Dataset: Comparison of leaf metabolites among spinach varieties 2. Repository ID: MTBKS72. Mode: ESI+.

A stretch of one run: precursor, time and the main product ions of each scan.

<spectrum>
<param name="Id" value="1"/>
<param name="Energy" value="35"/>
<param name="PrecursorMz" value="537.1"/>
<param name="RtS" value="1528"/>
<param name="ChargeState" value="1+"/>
<mz>361.2</mz>
<intensity>100.0</intensity>
</spectrum>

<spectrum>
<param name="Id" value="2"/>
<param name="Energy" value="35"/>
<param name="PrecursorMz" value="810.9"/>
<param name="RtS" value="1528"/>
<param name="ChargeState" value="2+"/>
<mz>666.1 680.1 681.0 722.7 727.7 728.5 736.4 737.0 788.1 793.2 801.7 994.4 1065.5 1066.5 1164.5 1165.6 1221.5 1222.5</mz>
<intensity>21.1 78.1 6.7 18.3 5.0 4.5 100.0 80.1 28.2 9.7 4.5 5.9 12.2 6.7 24.7 12.0 11.6 7.6</intensity>
</spectrum>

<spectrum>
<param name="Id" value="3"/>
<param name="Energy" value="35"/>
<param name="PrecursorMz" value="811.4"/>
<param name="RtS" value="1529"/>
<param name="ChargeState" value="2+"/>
<mz>666.2 680.3 681.1 723.1 728.0 736.8 737.6 788.6 793.7 802.3 1066.5 1164.5 1165.5 1166.5 1222.6</mz>
<intensity>14.4 52.0 13.5 15.6 6.2 100.0 37.9 26.4 9.2 6.0 5.3 10.4 20.0 6.6 9.3</intensity>
</spectrum>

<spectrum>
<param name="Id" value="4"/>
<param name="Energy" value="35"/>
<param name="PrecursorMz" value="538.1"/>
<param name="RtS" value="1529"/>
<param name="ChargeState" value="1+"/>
<mz>361.1 362.1</mz>
<intensity>37.4 100.0</intensity>
</spectrum>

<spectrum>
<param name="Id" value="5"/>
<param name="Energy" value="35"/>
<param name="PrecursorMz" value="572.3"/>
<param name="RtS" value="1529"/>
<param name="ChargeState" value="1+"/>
<mz>162.2 179.1 233.1 265.2 308.1 340.1 425.2 443.1 497.3 554.3</mz>
<intensity>9.3 71.9 5.5 19.2 85.1 23.2 100.0 12.6 4.0 6.3</intensity>
</spectrum>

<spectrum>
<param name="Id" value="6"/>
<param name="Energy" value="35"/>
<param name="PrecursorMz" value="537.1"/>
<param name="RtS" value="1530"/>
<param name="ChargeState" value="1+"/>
<mz>361.1</mz>
<intensity>100.0</intensity>
</spectrum>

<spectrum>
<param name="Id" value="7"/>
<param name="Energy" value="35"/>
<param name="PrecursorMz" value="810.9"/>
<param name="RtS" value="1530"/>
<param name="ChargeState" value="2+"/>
<mz>666.0 680.0 722.6 727.7 736.6 737.4 787.9 788.5 793.2 793.9 801.6 1065.5 1164.5 1165.6 1221.6 1222.6</mz>
<intensity>13.3 49.9 12.0 5.0 100.0 11.7 11.7 8.8 6.0 4.5 5.5 6.2 16.1 10.1 6.9 4.0</intensity>
</spectrum>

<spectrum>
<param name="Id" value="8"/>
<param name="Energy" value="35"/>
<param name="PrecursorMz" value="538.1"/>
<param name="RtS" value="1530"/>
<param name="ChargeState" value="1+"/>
<mz>361.2 362.1</mz>
<intensity>36.4 100.0</intensity>
</spectrum>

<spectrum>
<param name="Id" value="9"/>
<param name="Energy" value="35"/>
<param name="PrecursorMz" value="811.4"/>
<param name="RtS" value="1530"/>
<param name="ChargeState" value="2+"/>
<mz>666.2 680.2 681.1 722.8 728.0 736.7 737.6 788.2 789.0 793.6 801.9 1065.5 1066.5 1164.6 1165.6 1166.7 1221.6 1222.7</mz>
<intensity>12.5 55.6 12.4 15.8 5.9 100.0 25.5 18.9 10.2 10.1 7.3 7.6 7.4 13.2 17.3 7.1 5.4 7.3</intensity>
</spectrum>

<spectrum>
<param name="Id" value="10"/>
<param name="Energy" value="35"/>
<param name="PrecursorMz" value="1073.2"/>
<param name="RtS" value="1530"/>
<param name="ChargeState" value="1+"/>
<mz>617.4 848.9 996.8</mz>
<intensity>51.7 43.2 100.0</intensity>
</spectrum>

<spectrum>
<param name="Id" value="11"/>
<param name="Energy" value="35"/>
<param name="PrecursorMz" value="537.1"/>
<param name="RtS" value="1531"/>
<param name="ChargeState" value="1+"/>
<mz>361.2</mz>
<intensity>100.0</intensity>
</spectrum>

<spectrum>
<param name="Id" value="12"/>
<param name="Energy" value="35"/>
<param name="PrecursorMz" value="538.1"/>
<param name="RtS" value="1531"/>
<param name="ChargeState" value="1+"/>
<mz>361.3 362.2</mz>
<intensity>47.5 100.0</intensity>
</spectrum>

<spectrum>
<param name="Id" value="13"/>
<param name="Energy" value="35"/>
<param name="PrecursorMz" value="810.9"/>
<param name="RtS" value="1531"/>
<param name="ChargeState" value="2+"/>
<mz>666.1 680.1 680.9 722.6 727.8 736.4 737.0 787.9 788.6 793.2 801.7 994.5 1065.5 1066.5 1164.5 1165.5 1221.6 1222.6</mz>
<intensity>25.1 91.5 7.3 21.5 8.0 100.0 85.3 19.2 15.7 9.1 5.4 7.8 12.6 5.8 27.2 13.8 13.8 9.1</intensity>
</spectrum>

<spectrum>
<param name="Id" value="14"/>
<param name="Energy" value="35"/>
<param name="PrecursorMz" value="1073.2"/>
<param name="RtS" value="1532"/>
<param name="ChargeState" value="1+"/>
<mz>1017.5</mz>
<intensity>100.0</intensity>
</spectrum>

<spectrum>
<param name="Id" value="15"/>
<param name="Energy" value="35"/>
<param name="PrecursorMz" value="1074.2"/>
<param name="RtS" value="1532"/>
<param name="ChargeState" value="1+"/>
<mz>437.5 717.2 873.4 1041.7</mz>
<intensity>15.1 23.4 22.0 100.0</intensity>
</spectrum>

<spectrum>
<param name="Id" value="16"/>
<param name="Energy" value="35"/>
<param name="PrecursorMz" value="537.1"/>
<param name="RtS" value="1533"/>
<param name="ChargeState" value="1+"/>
<mz>361.1</mz>
<intensity>100.0</intensity>
</spectrum>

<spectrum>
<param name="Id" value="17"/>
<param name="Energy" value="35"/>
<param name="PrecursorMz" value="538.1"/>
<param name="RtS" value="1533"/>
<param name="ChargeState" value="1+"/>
<mz>361.1 362.1</mz>
<intensity>36.3 100.0</intensity>
</spectrum>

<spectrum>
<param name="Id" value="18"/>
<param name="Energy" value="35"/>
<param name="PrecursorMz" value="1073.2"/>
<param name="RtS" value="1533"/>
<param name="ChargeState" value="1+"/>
<mz>508.2 763.4</mz>
<intensity>10.2 100.0</intensity>
</spectrum>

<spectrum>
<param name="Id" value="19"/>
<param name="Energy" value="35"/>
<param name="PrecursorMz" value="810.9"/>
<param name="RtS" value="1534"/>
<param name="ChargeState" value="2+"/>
<mz>666.1 679.8 680.5 722.4 723.1 728.0 736.6 737.5 788.0 793.1 793.8 801.8 1065.4 1066.6 1164.5 1165.6 1221.6 1222.5</mz>
<intensity>15.8 31.0 28.2 6.7 7.5 4.8 100.0 10.6 21.8 6.6 4.5 5.5 6.2 5.0 19.2 9.9 7.2 5.1</intensity>
</spectrum>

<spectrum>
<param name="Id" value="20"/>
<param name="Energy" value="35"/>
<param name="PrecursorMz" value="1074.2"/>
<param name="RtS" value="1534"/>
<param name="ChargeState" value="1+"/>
<mz>778.6 814.3 867.4 891.6 898.3 1042.5</mz>
<intensity>17.4 70.3 34.1 21.4 100.0 26.3</intensity>
</spectrum>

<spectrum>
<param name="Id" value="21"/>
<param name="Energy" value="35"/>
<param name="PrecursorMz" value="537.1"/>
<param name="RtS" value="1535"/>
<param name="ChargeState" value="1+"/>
<mz>361.2</mz>
<intensity>100.0</intensity>
</spectrum>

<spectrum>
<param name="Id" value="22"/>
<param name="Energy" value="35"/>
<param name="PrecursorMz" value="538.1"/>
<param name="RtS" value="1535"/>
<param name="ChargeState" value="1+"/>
<mz>361.1 362.1</mz>
<intensity>36.7 100.0</intensity>
</spectrum>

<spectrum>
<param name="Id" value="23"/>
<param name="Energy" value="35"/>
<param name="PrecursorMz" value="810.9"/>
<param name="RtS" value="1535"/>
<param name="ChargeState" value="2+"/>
<mz>666.1 679.8 680.5 722.4 723.1 736.6 737.5 788.1 793.6 801.7 994.5 1065.5 1164.5 1165.6 1221.7</mz>
<intensity>11.9 23.4 25.9 6.7 4.9 100.0 6.4 16.0 5.5 5.0 4.7 7.3 15.0 9.8 6.5</intensity>
</spectrum>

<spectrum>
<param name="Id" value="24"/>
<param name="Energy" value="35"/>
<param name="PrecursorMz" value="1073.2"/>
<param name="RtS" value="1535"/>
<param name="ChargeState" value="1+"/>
<mz>494.5 823.5 1045.1</mz>
<intensity>22.3 71.0 100.0</intensity>
</spectrum>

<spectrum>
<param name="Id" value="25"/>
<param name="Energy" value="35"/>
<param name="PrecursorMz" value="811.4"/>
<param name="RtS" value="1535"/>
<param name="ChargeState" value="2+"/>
<mz>666.2 680.2 681.0 723.1 736.3 737.1 787.9 788.5 789.2 793.3 794.1 802.1 994.6 1065.4 1066.5 1164.5 1165.5 1221.7</mz>
<intensity>12.5 53.5 18.3 11.7 35.5 100.0 7.0 15.9 5.2 6.7 7.4 8.3 5.3 5.2 6.9 12.1 13.9 7.1</intensity>
</spectrum>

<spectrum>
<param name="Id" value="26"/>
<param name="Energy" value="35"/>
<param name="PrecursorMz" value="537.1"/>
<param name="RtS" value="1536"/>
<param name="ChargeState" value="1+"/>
<mz>361.2</mz>
<intensity>100.0</intensity>
</spectrum>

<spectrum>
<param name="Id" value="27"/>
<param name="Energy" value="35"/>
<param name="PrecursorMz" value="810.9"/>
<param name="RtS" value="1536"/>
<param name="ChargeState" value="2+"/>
<mz>666.1 679.9 680.5 722.4 723.1 728.0 736.3 737.0 787.8 788.7 793.5 801.7 994.5 1065.5 1066.5 1164.6 1165.5 1221.5</mz>
<intensity>26.8 62.6 43.3 13.7 10.9 8.0 94.2 100.0 21.3 22.7 21.3 8.5 9.9 15.4 8.4 36.8 16.5 11.8</intensity>
</spectrum>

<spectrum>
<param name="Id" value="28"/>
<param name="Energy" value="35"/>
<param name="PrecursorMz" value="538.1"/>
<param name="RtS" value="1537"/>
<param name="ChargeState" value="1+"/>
<mz>361.2 362.2</mz>
<intensity>41.1 100.0</intensity>
</spectrum>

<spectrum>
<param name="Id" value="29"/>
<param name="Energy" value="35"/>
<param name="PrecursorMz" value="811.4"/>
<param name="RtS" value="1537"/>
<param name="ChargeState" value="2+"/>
<mz>665.8 666.5 680.2 681.0 722.7 723.5 736.5 737.1 788.3 789.2 793.7 1065.5 1066.5 1164.6 1165.6 1166.6 1221.5 1222.6</mz>
<intensity>4.5 14.1 56.1 17.5 17.0 5.4 50.3 100.0 22.7 9.1 9.1 5.4 7.1 13.9 18.8 6.8 5.6 8.3</intensity>
</spectrum>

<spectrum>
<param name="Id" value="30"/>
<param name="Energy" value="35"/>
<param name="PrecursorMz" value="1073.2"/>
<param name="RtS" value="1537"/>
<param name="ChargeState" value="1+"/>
<mz>864.7 896.3 912.5</mz>
<intensity>76.8 45.0 100.0</intensity>
</spectrum>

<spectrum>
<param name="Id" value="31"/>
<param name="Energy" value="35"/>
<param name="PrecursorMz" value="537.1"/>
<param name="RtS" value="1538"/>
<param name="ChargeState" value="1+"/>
<mz>361.2</mz>
<intensity>100.0</intensity>
</spectrum>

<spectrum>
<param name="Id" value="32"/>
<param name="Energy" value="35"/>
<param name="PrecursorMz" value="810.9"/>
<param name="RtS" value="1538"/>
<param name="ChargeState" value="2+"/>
<mz>666.0 680.1 681.0 722.6 727.7 736.3 737.0 788.1 792.9 793.7 801.5 994.4 1065.6 1066.5 1164.6 1165.6 1221.5 1222.6</mz>
<intensity>20.3 81.9 5.6 25.1 12.2 100.0 97.9 35.1 9.2 13.0 6.9 11.5 11.7 6.9 33.5 16.2 11.4 10.7</intensity>
</spectrum>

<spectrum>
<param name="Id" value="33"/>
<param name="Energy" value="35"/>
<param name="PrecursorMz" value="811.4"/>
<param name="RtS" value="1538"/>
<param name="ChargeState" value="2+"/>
<mz>666.1 680.2 681.0 722.7 736.3 736.9 737.6 787.8 788.6 793.3 794.1 801.8 994.5 1065.4 1066.5 1164.5 1165.5 1222.6</mz>
<intensity>18.0 73.6 19.4 20.0 67.5 100.0 35.6 9.6 22.9 10.6 6.9 9.8 7.2 8.7 10.4 23.3 21.1 8.4</intensity>
</spectrum>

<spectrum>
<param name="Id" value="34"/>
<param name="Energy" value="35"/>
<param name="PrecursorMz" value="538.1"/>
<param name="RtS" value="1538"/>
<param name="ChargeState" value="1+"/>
<mz>361.2 362.1</mz>
<intensity>39.5 100.0</intensity>
</spectrum>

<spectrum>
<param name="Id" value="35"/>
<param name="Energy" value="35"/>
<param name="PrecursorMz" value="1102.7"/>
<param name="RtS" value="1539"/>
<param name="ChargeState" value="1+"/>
<mz>339.3 485.3 486.2 504.3 536.0 607.2 608.4 647.3 648.3 665.3 666.3 891.5 892.5 971.5 1043.4 1044.5 1083.6 1084.6</mz>
<intensity>7.1 22.1 21.8 6.6 7.0 17.4 8.2 32.8 17.1 100.0 76.9 6.0 12.1 9.0 11.9 17.5 15.6 31.6</intensity>
</spectrum>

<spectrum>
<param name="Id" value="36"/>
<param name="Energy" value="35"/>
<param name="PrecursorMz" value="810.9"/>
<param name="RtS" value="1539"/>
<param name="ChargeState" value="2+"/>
<mz>666.1 680.1 680.9 722.6 727.8 736.3 737.0 787.9 788.6 793.3 801.8 994.4 1065.5 1066.5 1164.5 1165.5 1221.6 1222.5</mz>
<intensity>25.0 87.7 7.8 22.6 8.0 92.6 100.0 21.2 17.9 13.7 9.0 7.4 13.0 5.7 31.6 17.9 13.4 7.0</intensity>
</spectrum>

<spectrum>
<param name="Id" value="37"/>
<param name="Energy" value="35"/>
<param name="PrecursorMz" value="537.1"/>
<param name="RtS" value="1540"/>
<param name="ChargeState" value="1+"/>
<mz>361.2</mz>
<intensity>100.0</intensity>
</spectrum>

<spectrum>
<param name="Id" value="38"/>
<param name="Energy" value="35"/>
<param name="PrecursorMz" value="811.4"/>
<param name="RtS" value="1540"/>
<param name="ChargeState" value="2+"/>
<mz>666.4 680.3 681.1 722.8 723.6 736.8 737.5 788.3 789.1 793.3 794.1 1066.5 1164.6 1165.6 1166.5 1221.7 1222.6</mz>
<intensity>17.2 43.7 11.9 13.1 4.1 100.0 25.3 15.9 6.1 7.0 6.4 6.1 7.7 16.8 4.6 4.8 6.1</intensity>
</spectrum>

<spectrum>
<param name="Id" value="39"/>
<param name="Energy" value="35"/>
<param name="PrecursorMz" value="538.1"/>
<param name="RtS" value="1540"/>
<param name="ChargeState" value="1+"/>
<mz>361.3 362.2</mz>
<intensity>46.6 100.0</intensity>
</spectrum>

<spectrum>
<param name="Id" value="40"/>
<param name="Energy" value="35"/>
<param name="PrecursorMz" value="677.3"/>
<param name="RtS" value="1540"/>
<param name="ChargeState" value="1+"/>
<mz>310.4 335.4 378.0 411.3 501.3 520.2 522.5 566.5 609.5 627.1 629.1 633.7 641.1 641.7 643.8 645.2 659.0 659.7</mz>
<intensity>12.1 21.6 9.9 14.2 19.0 46.5 41.3 9.3 11.0 17.8 15.5 16.7 4.2 11.4 18.2 40.2 100.0 20.0</intensity>
</spectrum>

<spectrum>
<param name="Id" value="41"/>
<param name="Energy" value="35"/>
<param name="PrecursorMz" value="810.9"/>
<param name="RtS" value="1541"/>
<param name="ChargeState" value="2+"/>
<mz>665.8 666.5 680.1 681.0 722.7 728.2 736.4 737.0 788.1 788.9 793.3 801.7 994.4 1065.4 1164.6 1165.6 1221.5 1222.6</mz>
<intensity>16.2 9.6 84.3 9.3 20.8 5.8 100.0 81.3 31.7 5.6 14.4 6.6 6.7 11.6 25.7 18.0 11.4 8.5</intensity>
</spectrum>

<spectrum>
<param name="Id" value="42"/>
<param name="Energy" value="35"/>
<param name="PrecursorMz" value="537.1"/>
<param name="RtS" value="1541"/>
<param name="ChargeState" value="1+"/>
<mz>361.1</mz>
<intensity>100.0</intensity>
</spectrum>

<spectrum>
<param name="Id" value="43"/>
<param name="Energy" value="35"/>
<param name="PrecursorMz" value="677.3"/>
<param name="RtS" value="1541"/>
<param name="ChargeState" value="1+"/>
<mz>261.2 286.4 311.4 327.2 369.0 404.2 456.1 485.5 487.3 519.8 535.3 536.0 553.1 619.0 627.4 645.1 659.3 660.2</mz>
<intensity>16.9 14.1 11.7 5.7 5.1 5.5 11.3 9.2 6.9 16.4 14.4 5.1 6.2 5.8 20.1 100.0 67.4 10.0</intensity>
</spectrum>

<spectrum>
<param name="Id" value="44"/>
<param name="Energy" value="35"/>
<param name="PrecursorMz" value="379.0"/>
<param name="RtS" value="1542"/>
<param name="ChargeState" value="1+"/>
<mz>310.0 311.0</mz>
<intensity>30.6 100.0</intensity>
</spectrum>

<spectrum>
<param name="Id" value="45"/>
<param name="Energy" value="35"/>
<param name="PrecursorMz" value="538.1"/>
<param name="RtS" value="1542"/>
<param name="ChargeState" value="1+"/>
<mz>361.2 362.2</mz>
<intensity>36.6 100.0</intensity>
</spectrum>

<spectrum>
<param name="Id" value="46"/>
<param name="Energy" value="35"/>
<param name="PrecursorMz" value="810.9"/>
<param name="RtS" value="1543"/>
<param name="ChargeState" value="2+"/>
<mz>666.1 680.1 681.0 722.6 727.6 736.6 737.4 788.1 793.0 793.6 994.5 1065.5 1066.5 1164.6 1165.6 1221.7 1222.6</mz>
<intensity>12.2 53.9 5.8 11.7 4.2 100.0 7.5 23.3 4.3 6.6 4.2 8.5 5.2 18.7 11.0 7.5 4.2</intensity>
</spectrum>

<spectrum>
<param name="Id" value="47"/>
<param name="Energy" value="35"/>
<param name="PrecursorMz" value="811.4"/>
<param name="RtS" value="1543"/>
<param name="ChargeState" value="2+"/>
<mz>666.1 666.9 680.3 681.1 723.0 736.8 737.5 788.5 793.2 794.2 802.1 1065.5 1066.6 1164.6 1165.5 1166.6 1222.6</mz>
<intensity>13.6 4.3 54.1 14.6 20.8 100.0 36.9 26.2 5.0 6.8 5.6 6.9 6.7 12.0 18.4 6.8 9.4</intensity>
</spectrum>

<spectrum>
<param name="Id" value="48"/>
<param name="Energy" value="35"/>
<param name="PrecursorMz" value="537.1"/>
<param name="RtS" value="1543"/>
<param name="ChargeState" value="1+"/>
<mz>361.2</mz>
<intensity>100.0</intensity>
</spectrum>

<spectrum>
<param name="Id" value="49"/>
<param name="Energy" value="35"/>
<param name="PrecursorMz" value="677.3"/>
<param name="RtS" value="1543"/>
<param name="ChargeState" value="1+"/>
<mz>325.3 385.2 429.0 462.0 487.3 520.3 526.4 551.2 589.7 619.9 627.4 631.3 641.3 642.3 645.2 649.3 659.3 660.5</mz>
<intensity>4.8 7.9 6.5 7.8 4.6 25.3 9.3 5.0 4.6 5.2 62.4 8.7 31.1 8.4 100.0 8.5 44.9 12.5</intensity>
</spectrum>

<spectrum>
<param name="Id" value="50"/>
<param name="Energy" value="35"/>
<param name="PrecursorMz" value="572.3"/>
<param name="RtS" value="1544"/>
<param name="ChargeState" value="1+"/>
<mz>179.1 247.2 265.2 308.2 331.1 340.1 443.1 554.3</mz>
<intensity>5.8 5.2 11.6 4.2 4.0 9.8 100.0 15.4</intensity>
</spectrum>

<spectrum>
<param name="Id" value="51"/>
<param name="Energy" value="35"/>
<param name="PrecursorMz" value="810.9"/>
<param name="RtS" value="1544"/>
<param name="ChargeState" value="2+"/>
<mz>308.3 666.1 679.8 680.5 722.6 723.4 727.7 736.4 737.0 788.2 793.3 794.4 994.4 1065.5 1066.6 1164.6 1165.5 1221.6</mz>
<intensity>4.6 17.4 55.5 31.2 21.4 5.0 8.7 100.0 74.8 28.2 14.9 5.6 6.1 13.9 7.0 27.2 16.6 10.4</intensity>
</spectrum>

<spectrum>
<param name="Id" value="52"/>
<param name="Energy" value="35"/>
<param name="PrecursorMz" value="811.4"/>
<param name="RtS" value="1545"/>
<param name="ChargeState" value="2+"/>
<mz>666.2 679.8 680.5 723.1 736.7 737.5 788.0 788.6 793.2 794.1 801.9 995.5 1065.5 1066.5 1164.6 1165.6 1166.5 1222.6</mz>
<intensity>9.1 13.3 44.4 13.1 100.0 28.9 6.8 17.7 7.3 7.1 6.0 4.1 5.7 7.3 11.0 14.1 6.0 8.3</intensity>
</spectrum>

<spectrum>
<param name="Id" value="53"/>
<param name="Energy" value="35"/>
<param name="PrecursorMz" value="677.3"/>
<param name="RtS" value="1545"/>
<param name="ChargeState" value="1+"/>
<mz>285.2 357.2 377.1 431.2 524.5 609.4 613.4 615.2 617.4 627.3 641.3 643.5 645.2 645.8 649.7 659.0 659.6 668.6</mz>
<intensity>8.4 10.9 7.0 8.1 9.3 9.0 6.7 7.7 10.4 79.7 19.0 11.5 100.0 9.4 10.7 28.0 9.1 10.1</intensity>
</spectrum>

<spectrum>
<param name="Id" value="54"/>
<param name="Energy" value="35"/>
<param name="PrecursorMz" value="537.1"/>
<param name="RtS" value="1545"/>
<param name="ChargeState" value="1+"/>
<mz>361.2</mz>
<intensity>100.0</intensity>
</spectrum>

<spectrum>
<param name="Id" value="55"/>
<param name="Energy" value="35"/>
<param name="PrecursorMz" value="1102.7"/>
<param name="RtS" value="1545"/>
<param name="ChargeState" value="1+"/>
<mz>339.2 485.3 486.2 504.2 607.4 608.4 647.4 648.5 665.4 666.4 891.5 892.5 893.4 971.4 1043.4 1044.5 1083.6 1084.6</mz>
<intensity>6.0 21.4 20.9 5.7 10.5 5.3 33.6 19.5 100.0 58.1 4.8 10.4 4.6 5.9 15.2 13.3 20.6 29.1</intensity>
</spectrum>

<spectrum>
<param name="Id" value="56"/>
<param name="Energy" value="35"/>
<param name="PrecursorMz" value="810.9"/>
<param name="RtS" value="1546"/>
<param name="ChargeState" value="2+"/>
<mz>666.2 680.0 680.8 722.7 727.6 736.4 737.1 787.9 788.5 793.3 794.0 994.4 1065.5 1066.4 1164.6 1165.7 1221.6 1222.6</mz>
<intensity>16.2 58.6 11.5 22.1 6.7 100.0 70.4 18.6 12.9 9.2 4.8 4.8 8.9 4.4 21.8 13.7 8.5 6.5</intensity>
</spectrum>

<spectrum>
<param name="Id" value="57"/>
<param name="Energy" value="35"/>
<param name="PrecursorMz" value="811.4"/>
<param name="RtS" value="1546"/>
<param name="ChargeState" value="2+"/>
<mz>666.2 679.8 680.6 722.8 736.7 737.5 788.3 789.1 793.5 801.7 1065.5 1066.5 1164.5 1165.5 1166.6 1222.7</mz>
<intensity>10.6 16.5 39.1 11.1 100.0 22.3 18.1 5.5 10.2 4.6 6.2 5.7 10.6 12.9 4.1 5.8</intensity>
</spectrum>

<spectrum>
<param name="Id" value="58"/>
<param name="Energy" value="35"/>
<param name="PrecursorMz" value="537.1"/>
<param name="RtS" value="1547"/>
<mz>361.2</mz>
<intensity>100.0</intensity>
</spectrum>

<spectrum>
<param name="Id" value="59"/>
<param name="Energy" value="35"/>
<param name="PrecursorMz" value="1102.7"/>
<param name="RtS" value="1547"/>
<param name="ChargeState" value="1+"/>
<mz>339.3 485.3 486.2 504.2 607.3 608.3 632.4 647.3 648.4 665.3 666.3 891.6 892.4 971.5 1043.4 1044.5 1083.6 1084.6</mz>
<intensity>6.0 24.9 19.1 5.5 9.0 6.1 6.6 32.1 15.9 100.0 63.4 6.8 12.8 5.7 13.0 21.5 21.8 29.8</intensity>
</spectrum>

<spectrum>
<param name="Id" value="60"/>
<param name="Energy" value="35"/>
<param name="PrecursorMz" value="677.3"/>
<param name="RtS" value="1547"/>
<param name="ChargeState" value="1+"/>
<mz>373.4 440.2 485.3 501.1 515.5 602.9 609.2 615.3 617.4 627.2 641.1 645.4 653.4 659.1 659.9</mz>
<intensity>5.4 5.8 4.7 4.6 6.9 25.7 21.7 6.5 7.8 7.0 8.0 100.0 6.2 90.1 5.0</intensity>
</spectrum>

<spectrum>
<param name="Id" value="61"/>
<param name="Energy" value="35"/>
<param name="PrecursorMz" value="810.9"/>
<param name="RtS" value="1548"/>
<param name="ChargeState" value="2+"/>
<mz>666.1 679.8 680.5 722.7 736.6 737.5 788.1 792.8 793.6 1065.5 1164.5 1165.6 1221.5</mz>
<intensity>9.7 31.3 25.8 12.5 100.0 10.3 16.5 4.4 7.7 9.0 19.3 10.2 6.8</intensity>
</spectrum>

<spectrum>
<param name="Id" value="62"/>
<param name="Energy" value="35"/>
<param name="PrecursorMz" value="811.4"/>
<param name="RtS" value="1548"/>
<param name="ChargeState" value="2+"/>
<mz>665.8 666.6 680.2 680.9 722.7 728.1 736.7 737.5 788.2 789.3 793.3 794.1 801.8 1066.5 1164.6 1165.6 1221.6 1222.7</mz>
<intensity>4.9 7.0 40.6 9.6 10.9 6.3 100.0 21.2 17.3 7.4 7.0 4.4 4.8 5.0 11.3 10.6 6.0 6.3</intensity>
</spectrum>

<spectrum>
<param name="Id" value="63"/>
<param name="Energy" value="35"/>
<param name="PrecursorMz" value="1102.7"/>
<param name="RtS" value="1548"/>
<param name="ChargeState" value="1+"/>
<mz>339.3 485.3 486.3 487.4 504.3 607.5 647.3 648.4 665.3 666.3 874.8 892.4 893.4 971.6 1043.7 1044.6 1083.6 1084.6</mz>
<intensity>6.4 22.8 24.3 7.7 7.8 9.7 25.0 25.8 100.0 98.6 7.6 12.9 8.6 8.3 6.9 31.5 12.2 43.7</intensity>
</spectrum>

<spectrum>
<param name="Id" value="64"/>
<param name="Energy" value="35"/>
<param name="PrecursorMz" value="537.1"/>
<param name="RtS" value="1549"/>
<mz>361.2</mz>
<intensity>100.0</intensity>
</spectrum>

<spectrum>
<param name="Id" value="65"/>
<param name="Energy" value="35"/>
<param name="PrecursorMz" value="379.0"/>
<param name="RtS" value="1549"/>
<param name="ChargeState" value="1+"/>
<mz>310.0 311.0</mz>
<intensity>33.4 100.0</intensity>
</spectrum>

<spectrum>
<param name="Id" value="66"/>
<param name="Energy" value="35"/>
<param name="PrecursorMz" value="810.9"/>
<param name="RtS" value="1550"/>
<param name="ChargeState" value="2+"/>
<mz>666.1 679.8 680.5 722.4 723.2 727.8 736.6 737.4 788.1 793.2 801.7 994.5 1065.5 1066.6 1164.5 1165.6 1221.6 1222.6</mz>
<intensity>14.3 31.0 24.1 8.5 7.7 6.6 100.0 10.8 19.5 9.0 4.2 4.0 7.3 4.4 18.7 8.7 6.2 4.6</intensity>
</spectrum>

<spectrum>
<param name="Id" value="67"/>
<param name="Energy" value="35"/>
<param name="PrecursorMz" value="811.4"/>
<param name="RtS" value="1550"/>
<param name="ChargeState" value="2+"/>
<mz>666.2 680.2 681.1 722.8 727.7 736.7 737.5 788.2 788.9 793.7 1065.5 1066.5 1164.5 1165.5 1166.6 1222.6</mz>
<intensity>13.9 50.3 12.3 15.7 4.9 100.0 25.5 16.6 6.5 9.4 5.3 6.9 10.3 17.5 4.1 7.4</intensity>
</spectrum>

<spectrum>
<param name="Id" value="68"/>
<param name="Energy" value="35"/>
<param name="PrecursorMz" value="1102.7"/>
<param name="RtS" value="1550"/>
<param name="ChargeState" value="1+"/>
<mz>339.3 485.4 486.4 487.4 504.3 607.3 608.3 647.3 648.3 665.3 666.3 892.5 893.5 971.6 1043.8 1044.5 1083.8 1084.6</mz>
<intensity>6.9 23.3 18.7 7.7 6.7 12.2 12.8 22.7 37.8 99.4 100.0 14.3 10.3 8.6 11.3 22.2 18.0 40.4</intensity>
</spectrum>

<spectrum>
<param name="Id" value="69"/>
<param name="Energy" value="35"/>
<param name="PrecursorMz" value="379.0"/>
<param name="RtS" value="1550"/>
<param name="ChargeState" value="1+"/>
<mz>310.1 311.0</mz>
<intensity>39.1 100.0</intensity>
</spectrum>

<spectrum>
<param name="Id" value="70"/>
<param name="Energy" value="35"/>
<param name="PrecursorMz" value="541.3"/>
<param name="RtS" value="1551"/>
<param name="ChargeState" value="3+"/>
<mz>491.6 510.1 525.8 680.3 736.9</mz>
<intensity>17.2 9.0 4.3 6.9 100.0</intensity>
</spectrum>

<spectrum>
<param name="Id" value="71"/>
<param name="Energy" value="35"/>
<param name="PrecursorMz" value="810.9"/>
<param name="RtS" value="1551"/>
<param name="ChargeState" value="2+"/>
<mz>666.1 679.9 680.5 722.5 723.1 727.8 736.6 737.4 788.2 793.5 801.8 1065.5 1164.6 1165.6 1221.6</mz>
<intensity>11.3 31.0 24.3 8.1 6.2 6.3 100.0 12.2 18.4 7.2 4.6 7.0 18.2 8.5 6.8</intensity>
</spectrum>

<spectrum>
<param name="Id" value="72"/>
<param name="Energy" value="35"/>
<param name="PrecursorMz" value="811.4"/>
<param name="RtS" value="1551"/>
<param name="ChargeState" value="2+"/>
<mz>666.1 679.8 680.5 722.4 723.2 736.6 737.5 787.8 788.5 793.6 801.8 1065.5 1164.6 1165.6 1221.6 1222.7</mz>
<intensity>12.1 23.1 33.2 4.8 9.9 100.0 20.9 8.7 13.0 8.6 5.9 7.2 14.9 11.6 4.8 5.0</intensity>
</spectrum>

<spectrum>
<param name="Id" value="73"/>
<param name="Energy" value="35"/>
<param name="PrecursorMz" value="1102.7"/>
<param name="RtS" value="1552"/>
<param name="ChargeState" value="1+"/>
<mz>339.1 485.3 486.3 487.3 607.4 608.4 647.4 648.3 665.3 666.3 892.4 893.4 971.4 989.4 1043.8 1044.5 1083.6 1084.7</mz>
<intensity>6.4 18.5 18.6 7.3 7.6 9.4 23.7 30.2 71.0 100.0 12.4 8.5 6.4 6.0 11.3 25.7 8.4 42.7</intensity>
</spectrum>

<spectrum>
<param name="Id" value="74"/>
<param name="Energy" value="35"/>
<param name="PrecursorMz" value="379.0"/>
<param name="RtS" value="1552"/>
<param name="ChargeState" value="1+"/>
<mz>310.1 311.0</mz>
<intensity>37.1 100.0</intensity>
</spectrum>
